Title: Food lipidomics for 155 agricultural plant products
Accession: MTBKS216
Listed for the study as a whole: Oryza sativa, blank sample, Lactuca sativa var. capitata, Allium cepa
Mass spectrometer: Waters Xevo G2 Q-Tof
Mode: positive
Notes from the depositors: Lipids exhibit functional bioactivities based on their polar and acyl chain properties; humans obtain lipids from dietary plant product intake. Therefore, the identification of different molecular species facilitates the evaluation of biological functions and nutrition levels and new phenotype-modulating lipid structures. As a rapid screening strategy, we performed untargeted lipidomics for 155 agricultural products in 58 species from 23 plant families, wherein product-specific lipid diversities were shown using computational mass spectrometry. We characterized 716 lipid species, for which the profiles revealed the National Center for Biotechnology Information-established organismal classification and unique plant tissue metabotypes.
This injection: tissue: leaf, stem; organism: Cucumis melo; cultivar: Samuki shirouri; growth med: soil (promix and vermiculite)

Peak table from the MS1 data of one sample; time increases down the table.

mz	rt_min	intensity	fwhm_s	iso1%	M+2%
857.743	10.33	3.3e2	5	-	-
128.105	10.34	1.0e3	6	-	-
114.095	10.34	6.8e2	4	-	-
139.123	10.34	5.5e2	7	-	-
1010.920	10.35	4.2e2	2	-	-
689.487	10.35	3.6e2	4	-	-
151.123	10.35	5.1e2	5	-	-
279.164	10.35	3.9e2	4	-	-
188.962	10.35	6.0e2	3	-	-
716.527	10.35	4.1e2	3	-	-
756.566	10.35	4.0e2	5	-	-
1010.898	10.35	3.3e2	2	-	-
871.578	10.36	1.0e3	5	-	-
114.091	10.36	6.8e2	4	-	-
125.111	10.36	5.0e2	2	-	-
427.374	10.36	6.5e2	2	-	-
392.291	10.36	6.2e2	4	-	-
207.154	10.36	4.6e2	2	-	-
886.862	10.36	4.5e2	1	-	-
155.118	10.37	5.7e2	5	-	-
756.545	10.37	5.2e2	3	-	-
714.517	10.37	3.3e2	1	-	-
170.132	10.38	9.9e2	2	-	-
301.212	10.38	5.8e2	4	-	-
972.888	10.38	5.8e2	3	-	-
894.549	10.38	4.0e2	2	-	-
142.127	10.38	5.9e2	2	-	-
207.159	10.38	4.8e2	3	-	-
893.510	10.38	3.6e2	1	-	-
688.477	10.39	7.3e2	3	-	-
851.819	10.39	4.0e2	2	-	-
893.553	10.40	8.5e2	1	-	-
149.931	10.40	1.2e3	10	-	-
167.035	10.41	5.6e2	2	-	-
188.957	10.41	8.5e2	3	-	-
139.126	10.41	6.1e2	2	-	-
536.446	10.41	5.4e2	3	-	-
710.473	10.41	4.6e2	5	-	-
450.357	10.42	7.5e2	2	-	-
756.575	10.42	3.5e2	4	-	-
183.148	10.42	7.1e2	5	-	-
151.124	10.42	6.5e2	3	-	-
934.885	10.42	4.8e2	1	-	-
188.962	10.43	7.2e2	2	-	-
158.155	10.43	3.6e2	2	-	-
716.519	10.43	3.4e2	2	-	-
927.860	10.43	1.4e3	2	-	-
811.749	10.43	4.7e2	2	-	-
167.031	10.43	3.4e2	2	-	-
960.892	10.44	1.2e3	4	-	-
671.457	10.44	5.2e2	1	-	-
967.887	10.44	3.6e2	2	-	-
170.138	10.45	7.7e2	3	-	-
892.535	10.45	3.8e2	2	-	-
894.897	10.45	3.6e2	3	-	-
923.888	10.45	3.7e2	2	-	-
409.380	10.46	1.0e3	3	-	-
427.377	10.46	4.6e2	2	-	-
960.901	10.46	1.0e3	3	81	22
419.309	10.46	4.2e2	1	-	-
850.851	10.46	3.3e2	6	-	-
960.873	10.46	9.4e2	2	61	25
887.851	10.46	7.3e2	2	-	-
114.094	10.46	6.4e2	3	-	-
969.892	10.46	6.1e2	1	-	-
199.171	10.46	3.6e2	3	-	-
1037.934	10.47	5.3e2	2	-	-
922.870	10.47	4.4e2	3	-	-
850.819	10.47	4.0e2	6	-	-
1206.063	10.47	3.8e2	2	-	-
886.838	10.48	1.2e3	6	78	-
190.954	10.48	8.0e2	2	-	-
171.152	10.48	6.1e2	2	-	-
1036.930	10.48	4.2e2	2	-	-
716.507	10.48	4.1e2	2	-	-
279.158	10.48	3.4e2	4	-	-
688.484	10.48	9.6e2	8	-	-
968.903	10.48	6.5e2	3	46	-
1002.940	10.48	4.5e2	4	-	-
156.136	10.48	3.4e2	2	-	-
927.863	10.49	1.3e3	3	-	-
1036.906	10.49	5.0e2	2	-	-
893.530	10.49	5.4e2	3	-	-
927.897	10.50	9.7e2	3	-	-
151.123	10.50	8.3e2	7	-	-
450.359	10.50	5.6e2	5	-	-
536.423	10.50	5.3e2	2	-	-
948.911	10.50	3.9e2	1	-	-
338.337	10.50	3.5e2	4	-	-
114.091	10.50	8.6e2	10	-	-
886.809	10.50	6.7e2	2	-	-
693.445	10.50	4.5e2	9	-	-
688.490	10.50	8.7e2	2	-	-
139.124	10.50	7.5e2	6	-	-
536.442	10.50	4.8e2	2	-	-
155.123	10.50	4.6e2	3	-	-
714.500	10.50	4.3e2	2	-	-
137.111	10.50	3.3e2	3	-	-
301.217	10.51	5.4e2	2	-	-
851.826	10.51	3.5e2	1	-	-
118.089	10.51	3.5e2	3	-	-
155.118	10.51	6.1e2	9	-	-
955.900	10.51	4.0e2	2	-	-
712.500	10.51	3.8e2	1	-	-
756.556	10.52	6.5e2	3	-	-
427.367	10.52	4.7e2	2	-	-
392.284	10.52	4.6e2	4	-	-
915.870	10.52	9.8e2	1	-	-
717.442	10.52	4.2e2	2	-	-
188.959	10.53	8.6e2	8	-	-
922.891	10.53	3.6e2	8	-	-
956.913	10.53	3.4e2	1	-	-
137.107	10.53	4.0e2	3	-	-
892.533	10.53	3.9e2	3	-	-
536.451	10.54	4.0e2	2	-	-
1205.073	10.54	3.5e2	3	-	-
190.959	10.54	8.2e2	16	-	-
894.532	10.54	4.7e2	7	-	-
850.825	10.54	3.9e2	2	-	-
851.849	10.54	3.3e2	2	-	-
158.153	10.54	5.6e2	2	-	-
156.141	10.55	6.2e2	1	-	-
988.924	10.55	4.4e2	5	-	-
907.534	10.55	4.3e2	4	-	-
1220.038	10.55	3.3e2	1	55	-
914.876	10.56	1.5e3	5	-	-
142.123	10.56	4.8e2	8	-	-
537.441	10.56	4.9e2	3	-	-
987.911	10.56	3.6e2	3	-	-
170.152	10.56	3.6e2	5	-	-
756.571	10.56	3.5e2	2	-	-
171.145	10.57	5.1e2	2	-	-
449.342	10.57	3.8e2	1	-	-
980.929	10.57	3.7e2	2	-	-
690.507	10.58	7.1e2	3	-	-
207.163	10.58	3.3e2	3	-	-
536.433	10.59	9.1e2	8	-	-
893.542	10.59	8.3e2	2	72	39
1219.036	10.59	5.6e2	3	-	-
978.889	10.59	1.4e3	3	71	34
872.571	10.59	6.2e2	7	-	-
129.104	10.60	5.8e2	7	-	-
450.350	10.60	5.4e2	3	-	-
986.906	10.60	7.8e2	4	-	-
1019.943	10.60	3.7e2	2	-	-
715.417	10.61	4.8e2	2	-	-
987.893	10.61	4.5e2	2	-	-
171.132	10.61	3.9e2	1	-	-
167.034	10.61	3.6e2	6	-	-
156.142	10.61	3.8e2	3	-	-
392.280	10.62	4.7e2	3	-	-
1125.022	10.62	4.3e2	4	-	-
185.152	10.62	3.8e2	2	-	-
129.108	10.63	4.2e2	1	-	-
758.556	10.63	3.7e2	2	-	-
142.126	10.63	3.4e2	2	-	-
872.581	10.64	5.6e2	4	-	-
153.136	10.64	3.8e2	2	-	-
1126.035	10.64	3.7e2	4	-	-
893.518	10.65	6.7e2	4	-	-
1058.762	10.65	4.4e2	3	-	-
716.510	10.65	3.6e2	4	-	-
894.558	10.65	3.8e2	5	43	-
537.445	10.65	3.7e2	4	-	-
129.101	10.66	3.6e2	3	-	-
688.487	10.66	1.2e3	6	-	-
155.116	10.66	6.2e2	5	-	-
1057.772	10.66	4.3e2	2	-	-
994.939	10.66	3.7e2	4	-	-
914.883	10.67	5.9e2	3	-	-
907.520	10.67	3.4e2	3	-	-
894.532	10.67	3.3e2	2	-	-
1055.751	10.67	5.2e2	2	-	-
693.464	10.67	4.5e2	1	-	-
714.504	10.67	4.4e2	2	-	-
954.921	10.68	3.8e2	3	-	-
1008.932	10.68	1.2e3	2	68	-
1007.924	10.68	1.0e3	6	-	-
409.382	10.68	7.6e2	9	-	-
871.590	10.69	9.3e2	1	-	-
978.905	10.69	4.5e2	2	-	-
756.554	10.69	4.1e2	7	-	-
778.535	10.69	3.7e2	3	-	-
171.149	10.69	7.1e2	2	-	-
712.482	10.69	6.4e2	4	-	-
1009.978	10.69	3.5e2	2	-	-
1220.036	10.69	3.4e2	4	-	-
151.124	10.70	6.6e2	12	-	-
1009.920	10.70	8.2e2	5	-	-
199.171	10.70	4.6e2	2	-	-
857.737	10.70	3.4e2	3	-	-
690.501	10.71	6.7e2	2	-	-
1008.914	10.71	7.6e2	2	-	-
937.894	10.71	4.7e2	3	-	-
142.126	10.71	3.9e2	6	-	-
1057.762	10.71	3.7e2	2	-	-
941.911	10.71	4.3e2	2	-	-
183.147	10.72	1.0e3	6	-	-
871.572	10.72	1.0e3	3	-	-
167.031	10.72	6.9e2	2	-	-
968.895	10.72	5.2e2	2	-	-
170.131	10.72	9.2e2	2	-	-
155.112	10.72	5.3e2	2	-	-
913.861	10.73	7.2e2	2	-	-
937.881	10.73	5.5e2	2	-	-
139.124	10.73	5.1e2	1	-	-
338.344	10.73	3.9e2	4	-	-
427.377	10.74	7.1e2	1	-	-
450.359	10.74	3.6e2	2	-	-
758.554	10.74	3.5e2	1	-	-
688.497	10.74	8.0e2	5	-	-
129.104	10.74	6.1e2	7	-	-
1127.047	10.74	3.9e2	4	-	-
428.381	10.74	3.4e2	2	-	-
149.938	10.74	4.7e2	2	-	-
188.956	10.75	8.3e2	4	-	-
936.895	10.75	8.0e2	3	-	-
155.121	10.75	6.6e2	1	-	-
1127.064	10.75	5.8e2	4	-	-
199.169	10.75	3.9e2	5	-	-
183.155	10.75	3.7e2	3	-	-
149.024	10.75	1.1e3	20	-	-
872.572	10.75	8.7e2	4	-	-
190.959	10.75	8.0e2	6	-	-
170.134	10.75	7.0e2	2	-	-
714.504	10.75	4.2e2	2	72	-
710.468	10.76	5.0e2	2	-	-
392.286	10.76	4.8e2	7	-	-
128.108	10.76	1.1e3	9	-	-
690.511	10.76	8.1e2	7	-	-
893.545	10.76	7.2e2	4	-	-
907.507	10.76	5.3e2	3	-	-
301.215	10.77	5.2e2	2	-	-
871.568	10.78	1.1e3	14	-	-
693.438	10.78	6.0e2	3	-	-
689.484	10.78	5.4e2	2	-	-
712.491	10.78	4.1e2	4	-	-
183.149	10.78	7.5e2	3	-	-
301.222	10.78	3.7e2	3	-	-
118.087	10.78	3.4e2	2	-	-
978.869	10.78	4.9e2	3	-	-
1127.092	10.78	3.9e2	1	-	-
137.108	10.78	3.6e2	2	-	-
756.555	10.79	3.9e2	3	-	-
962.916	10.79	5.8e2	2	-	-
689.497	10.79	3.3e2	7	-	-
188.960	10.81	6.3e2	6	-	-
894.537	10.81	3.9e2	3	44	-
125.113	10.81	3.7e2	4	-	-
427.381	10.81	5.8e2	6	-	-
1038.926	10.81	4.0e2	2	-	-
758.577	10.81	3.6e2	2	-	-
183.153	10.82	5.1e2	2	-	-
137.106	10.82	4.6e2	2	-	-
536.439	10.82	7.1e2	4	-	-
712.481	10.82	4.8e2	4	-	-
756.543	10.82	3.4e2	3	-	-
409.391	10.82	6.7e2	2	-	-
139.119	10.82	5.0e2	2	-	-
149.932	10.83	1.1e3	20	-	-
139.047	10.83	4.3e2	3	-	-
688.481	10.83	9.6e2	8	-	-
139.125	10.83	6.8e2	3	-	-
536.422	10.84	4.4e2	1	-	-
962.898	10.84	3.6e2	2	47	-
128.108	10.84	8.9e2	5	-	-
158.156	10.84	5.8e2	9	-	-
872.558	10.85	4.9e2	4	-	-
871.546	10.85	4.1e2	2	-	-
158.151	10.85	3.6e2	3	-	-
893.554	10.85	6.9e2	2	-	-
155.121	10.85	5.0e2	6	-	-
188.957	10.86	5.6e2	3	-	-
914.903	10.86	8.5e2	2	-	-
125.109	10.86	5.9e2	12	-	-
688.494	10.87	1.1e3	5	-	-
690.501	10.87	7.5e2	4	-	-
872.593	10.87	5.4e2	2	-	-
693.445	10.87	4.3e2	5	-	-
139.119	10.88	4.0e2	3	-	-
170.131	10.88	1.6e3	11	-	-
1087.004	10.88	3.7e2	1	-	-
409.382	10.89	1.1e3	5	-	-
190.958	10.89	8.6e2	6	-	-
139.129	10.89	3.3e2	2	-	-
129.106	10.89	4.6e2	6	-	-
392.285	10.89	5.9e2	6	-	-
712.496	10.89	4.2e2	2	-	-
410.392	10.89	3.7e2	3	-	-
207.153	10.90	6.0e2	2	-	-
894.522	10.90	3.4e2	2	-	-
183.149	10.90	9.9e2	3	-	-
893.530	10.90	7.6e2	8	-	-
410.375	10.90	3.9e2	1	-	-
167.036	10.90	3.9e2	2	-	-
279.163	10.91	6.1e2	2	-	-
956.897	10.91	4.3e2	3	-	-
758.569	10.91	4.0e2	4	-	-
691.509	10.91	3.7e2	6	-	-
989.919	10.91	3.4e2	3	-	-
147.929	10.92	1.5e3	2	-	-
536.430	10.92	6.6e2	4	-	-
170.151	10.92	3.6e2	3	-	-
114.090	10.92	5.3e2	4	-	-
536.443	10.92	4.4e2	4	-	-
1047.962	10.92	4.1e2	6	-	-
129.102	10.92	4.0e2	3	-	-
1087.988	10.93	6.9e2	2	-	-
988.934	10.93	4.5e2	2	-	-
156.139	10.93	4.3e2	6	-	-
689.483	10.93	4.0e2	8	-	-
199.171	10.93	3.7e2	4	-	-
1086.970	10.93	1.1e3	6	-	-
190.963	10.93	6.1e2	2	-	-
170.134	10.94	1.2e3	2	-	-
916.877	10.94	6.9e2	3	-	-
1135.817	10.94	5.3e2	3	63	-
1133.807	10.94	5.2e2	2	-	-
997.949	10.94	4.9e2	2	-	-
1088.995	10.94	4.4e2	4	-	-
118.088	10.94	3.6e2	6	-	-
690.498	10.94	6.1e2	2	-	-
927.907	10.94	3.9e2	4	-	-
1085.969	10.95	1.2e3	4	-	-
904.883	10.95	9.2e2	5	-	-
689.495	10.95	5.3e2	4	-	-
171.153	10.95	4.3e2	4	-	-
995.921	10.95	8.5e2	3	-	-
926.891	10.95	5.3e2	5	-	-
1087.015	10.95	4.5e2	2	83	-
926.877	10.96	7.5e2	4	-	-
125.107	10.96	7.1e2	10	-	-
1087.970	10.96	5.2e2	3	-	-
1073.978	10.96	4.6e2	4	-	-
756.563	10.96	4.0e2	3	68	54
996.934	10.97	1.0e3	5	-	-
712.496	10.97	5.6e2	6	-	-
139.119	10.97	5.4e2	2	-	-
155.117	10.97	6.9e2	4	-	-
982.913	10.97	3.6e2	3	-	-
716.520	10.97	3.4e2	8	-	-
188.959	10.98	7.9e2	4	-	-
905.888	10.98	6.1e2	4	-	-
183.150	10.98	6.2e2	7	-	-
142.126	10.98	4.7e2	2	-	-
1088.007	10.99	5.7e2	2	-	-
915.867	10.99	4.6e2	6	-	-
914.846	10.99	3.8e2	4	-	-
688.485	10.99	1.0e3	5	-	-
980.930	10.99	8.4e2	2	-	-
1043.779	10.99	7.5e2	2	-	-
690.509	10.99	6.3e2	3	-	-
690.485	11.00	6.1e2	2	-	-
151.121	11.00	4.1e2	2	-	-
693.434	11.00	3.9e2	2	-	-
338.333	11.00	3.7e2	2	-	-
892.508	11.00	3.5e2	2	-	-
982.931	11.01	4.7e2	6	-	-
536.425	11.01	3.3e2	3	-	-
450.359	11.01	3.5e2	5	-	-
170.129	11.02	1.3e3	5	21	-
894.540	11.02	5.4e2	14	-	-
171.150	11.02	5.1e2	4	-	-
149.932	11.02	1.1e3	7	-	-
914.858	11.02	4.6e2	2	-	-
950.913	11.02	4.1e2	2	-	-
996.943	11.02	3.4e2	2	-	-
1247.064	11.03	5.9e2	3	-	-
996.909	11.03	5.3e2	3	-	-
207.160	11.03	4.4e2	4	-	-
756.551	11.03	4.3e2	3	-	-
301.220	11.03	4.3e2	1	-	-
427.366	11.03	4.2e2	2	-	-
338.345	11.03	3.4e2	4	-	-
279.163	11.04	3.3e2	2	-	-
170.134	11.05	9.5e2	2	-	-
926.881	11.05	5.5e2	1	-	-
156.140	11.05	3.7e2	3	-	-
183.147	11.05	6.5e2	2	-	-
980.892	11.05	4.0e2	2	-	-
129.102	11.06	6.6e2	4	-	-
980.904	11.06	4.8e2	4	-	-
142.124	11.06	4.8e2	3	-	-
125.111	11.06	4.4e2	3	-	-
199.174	11.06	3.4e2	2	-	-
188.959	11.06	8.3e2	7	-	-
139.125	11.06	4.8e2	7	-	-
872.574	11.06	3.8e2	1	-	-
715.427	11.06	3.7e2	2	-	-
338.338	11.06	3.8e2	4	-	-
714.499	11.06	3.5e2	3	-	-
392.283	11.07	5.1e2	3	-	-
690.500	11.07	4.9e2	2	49	-
112.114	11.07	4.3e2	1	-	-
279.158	11.07	4.2e2	2	-	-
688.485	11.08	1.0e3	3	37	-
190.958	11.08	1.0e3	3	-	-
163.133	11.08	5.6e2	2	-	-
450.356	11.09	5.4e2	4	-	-
155.117	11.10	4.9e2	3	-	-
